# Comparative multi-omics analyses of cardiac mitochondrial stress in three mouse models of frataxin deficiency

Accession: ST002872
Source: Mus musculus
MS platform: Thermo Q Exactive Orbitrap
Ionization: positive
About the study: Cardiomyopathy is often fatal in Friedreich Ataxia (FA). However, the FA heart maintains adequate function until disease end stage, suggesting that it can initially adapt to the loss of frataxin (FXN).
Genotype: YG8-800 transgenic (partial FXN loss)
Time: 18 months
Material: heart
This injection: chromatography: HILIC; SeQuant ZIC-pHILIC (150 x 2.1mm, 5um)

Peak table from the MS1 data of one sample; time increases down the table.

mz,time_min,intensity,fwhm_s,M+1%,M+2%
159.027,7.28,1.1e5,12,-,-
575.123,7.28,1.1e5,9,-,-
461.210,7.28,1.0e5,7,-,-
502.157,7.28,1.0e5,12,36,-
258.073,7.28,9.7e4,6,-,-
333.108,7.28,7.2e4,9,-,-
72.081,7.28,6.9e4,14,-,-
453.187,7.28,5.4e4,10,-,-
800.243,7.28,4.1e4,6,-,-
400.182,7.28,3.9e4,6,-,-
475.169,7.28,3.9e4,10,-,-
255.090,7.28,3.6e4,7,-,-
329.025,7.28,3.3e4,14,-,-
156.102,7.28,3.1e4,9,-,-
174.149,7.28,3.1e4,10,-,-
167.081,7.28,3.1e4,22,-,-
395.054,7.28,3.0e4,12,-,-
408.081,7.28,2.7e4,15,-,-
554.143,7.28,2.7e4,7,-,-
130.122,7.28,2.5e4,70,-,-
311.126,7.30,1.2e5,9,-,-
85.028,7.30,1.1e5,6,-,-
248.169,7.30,9.7e4,50,-,-
181.064,7.30,6.6e4,9,-,-
288.227,7.30,4.4e4,9,-,-
221.111,7.30,4.2e4,50,-,-
346.084,7.30,3.4e4,14,-,-
304.074,7.30,3.4e4,10,-,-
372.150,7.30,3.3e4,9,-,-
603.113,7.30,2.6e4,10,-,-
327.140,7.32,2.0e5,11,-,-
173.128,7.32,1.4e5,9,9,-
423.134,7.32,1.2e5,10,-,-
278.170,7.32,5.3e4,7,-,-
274.143,7.32,4.1e4,14,-,-
156.051,7.32,4.0e4,7,-,-
280.055,7.32,3.8e4,9,-,-
186.148,7.32,3.4e4,14,-,-
249.146,7.34,2.0e5,10,-,-
133.072,7.34,1.2e5,9,-,-
127.086,7.34,1.0e5,29,-,-
227.138,7.34,8.0e4,42,-,-
108.081,7.34,5.7e4,25,-,-
213.159,7.34,5.6e4,90,-,-
159.099,7.34,4.8e4,81,-,-
133.099,7.34,4.1e4,10,-,-
166.107,7.34,3.8e4,10,-,-
322.040,7.34,3.6e4,4,-,-
226.144,7.34,3.6e4,32,-,-
267.008,7.34,3.3e4,8,-,-
395.163,7.34,3.2e4,7,-,-
126.091,7.34,2.7e4,13,-,-
108.068,7.34,2.6e4,82,-,-
349.058,7.34,2.6e4,12,-,-
270.130,7.36,1.6e5,11,13,-
171.028,7.36,1.3e5,9,-,-
277.100,7.36,7.5e4,10,-,-
189.075,7.36,4.5e4,10,-,-
239.102,7.36,3.4e4,27,-,-
176.066,7.38,1.5e5,10,-,-
255.118,7.38,9.0e4,10,-,-
132.106,7.38,5.8e4,13,-,-
132.109,7.38,3.4e4,6,-,-
171.138,7.38,3.1e4,67,-,-
83.058,7.38,3.1e4,10,-,-
216.058,7.38,2.9e4,10,-,-
318.077,7.40,5.0e4,9,-,-
200.996,7.40,4.6e4,51,-,-
246.144,7.42,3.2e4,12,-,-
258.068,7.42,3.2e4,9,-,-
196.993,7.42,2.5e4,59,-,-
206.040,7.45,8.1e4,9,-,-
130.050,7.45,7.6e4,12,-,-
146.019,7.45,7.2e4,54,-,-
83.063,7.45,2.5e4,17,-,-
151.086,7.47,4.4e5,19,8,-
104.992,7.47,1.8e5,93,-,-
144.927,7.47,8.1e4,17,-,-
176.120,7.47,3.6e4,7,-,-
177.125,7.47,2.6e4,6,-,-
196.108,7.49,2.7e5,18,9,-
316.080,7.49,5.3e4,23,-,-
187.057,7.49,3.2e4,9,-,-
185.064,7.49,3.0e4,12,-,-
186.995,7.53,3.8e4,22,-,-
234.982,7.53,3.4e4,36,-,-
247.003,7.56,1.3e5,18,16,15
245.185,7.56,7.3e4,10,-,-
211.996,7.56,6.3e4,9,-,-
168.946,7.56,5.9e4,17,-,-
178.086,7.56,3.3e4,14,-,-
217.097,7.56,2.6e4,13,-,-
150.112,7.58,1.2e5,12,-,-
262.981,7.58,4.0e4,16,-,-
166.078,7.58,2.9e4,7,-,-
135.091,7.60,6.1e4,25,-,-
216.078,7.60,4.4e4,26,-,-
253.117,7.62,3.2e4,10,-,-
164.107,7.64,9.3e4,21,-,-
294.154,7.64,5.3e4,21,-,-
275.159,7.64,2.8e4,10,-,-
214.064,7.64,2.6e4,9,-,-
160.037,7.66,1.6e5,18,-,-
176.011,7.66,3.4e4,18,-,-
287.087,7.66,2.9e4,15,-,-
348.077,7.66,2.8e4,14,-,-
331.063,7.66,2.7e4,17,-,-
249.060,7.69,2.7e5,13,11,-
191.164,7.69,3.6e4,79,-,-
227.028,7.69,2.6e4,8,-,-
334.038,7.69,2.6e4,14,-,-
159.091,7.71,3.6e5,14,10,-
292.175,7.71,2.9e5,9,14,-
146.060,7.71,1.8e5,12,-,-
186.123,7.71,1.5e5,70,16,-
144.081,7.71,9.9e4,12,-,-
299.118,7.71,8.2e4,10,-,-
166.097,7.71,7.5e4,80,-,-
118.065,7.71,7.0e4,14,-,-
118.122,7.71,5.1e4,46,-,-
180.078,7.71,4.3e4,10,-,-
140.969,7.71,3.1e4,8,-,-
127.050,7.71,2.8e4,60,-,-
153.102,7.71,2.7e4,61,-,-
282.048,7.73,2.6e5,10,13,-
113.107,7.73,2.1e5,14,8,-
302.145,7.73,1.9e5,9,12,-
101.071,7.73,1.3e5,97,-,-
487.178,7.73,1.1e5,8,22,-
477.162,7.73,7.5e4,8,-,-
509.160,7.73,6.7e4,6,-,-
150.051,7.73,6.0e4,8,-,-
242.007,7.73,4.8e4,9,-,-
170.060,7.73,4.1e4,10,-,-
132.081,7.73,3.6e4,12,-,-
130.065,7.73,2.6e4,15,-,-
201.123,7.73,2.6e4,15,-,-
250.050,7.75,1.6e5,10,-,-
102.055,7.75,1.2e5,96,-,-
151.058,7.75,7.5e4,9,-,-
365.127,7.75,5.7e4,10,-,-
262.068,7.75,5.4e4,12,-,-
103.123,7.75,5.0e4,17,-,-
270.147,7.75,4.3e4,12,-,-
151.055,7.75,3.8e4,12,-,-
393.297,7.75,3.7e4,35,-,-
96.063,7.75,3.6e4,72,-,-
420.093,7.75,3.4e4,9,-,-
174.112,7.75,3.3e4,22,-,-
278.999,7.75,3.0e4,14,-,-
367.143,7.75,2.8e4,8,-,-
433.264,7.75,2.6e4,5,-,-
282.119,7.77,3.4e5,14,12,-
138.091,7.77,3.3e5,15,11,-
104.053,7.77,3.2e5,10,-,-
262.176,7.77,2.7e5,10,13,-
220.118,7.77,2.5e5,9,8,10
180.105,7.77,1.2e5,76,-,-
162.112,7.77,1.1e5,15,-,-
254.030,7.77,9.4e4,14,-,-
232.048,7.77,8.8e4,12,-,-
239.100,7.77,5.1e4,8,-,-
148.133,7.77,4.4e4,15,-,-
343.060,7.77,4.1e4,9,-,-
298.164,7.77,3.4e4,13,-,-
207.123,7.77,2.8e4,50,-,-
365.054,7.77,2.8e4,8,-,-
405.109,7.77,2.6e4,10,-,-
188.031,7.77,2.6e4,25,-,-
194.022,7.79,3.4e5,12,6,-
148.042,7.79,1.8e5,10,-,-
160.108,7.79,3.7e4,19,-,-
158.117,7.79,3.6e4,22,-,-
102.037,7.79,3.4e4,12,-,-
144.138,7.79,3.2e4,56,-,-
321.078,7.79,2.6e4,6,-,-
180.032,7.81,4.0e5,12,4,4
174.038,7.81,2.5e5,12,-,-
223.996,7.81,1.1e5,10,-,-
190.012,7.81,7.1e4,9,-,-
202.014,7.81,6.4e4,10,-,-
276.025,7.81,4.5e4,14,-,-
234.014,7.81,4.3e4,13,-,-
120.048,7.81,3.7e4,20,-,-
224.113,7.84,1.3e5,17,-,-
336.033,7.84,3.5e4,17,-,-
134.117,7.86,5.8e4,19,-,-
152.056,7.88,1.7e5,12,-,-
148.060,7.88,5.0e4,10,-,-
208.133,7.90,3.2e4,24,-,-
206.040,7.90,2.5e4,6,-,-
112.087,7.92,2.0e5,53,-,-
188.089,7.92,1.7e5,12,-,-
168.065,7.92,6.0e4,17,-,-
173.128,7.92,4.9e4,19,-,-
120.102,7.92,4.1e4,14,-,-
229.136,7.92,2.5e4,17,-,-
129.102,7.94,1.8e5,11,-,-
203.102,7.94,4.1e4,12,-,-
141.102,7.94,3.1e4,51,-,-
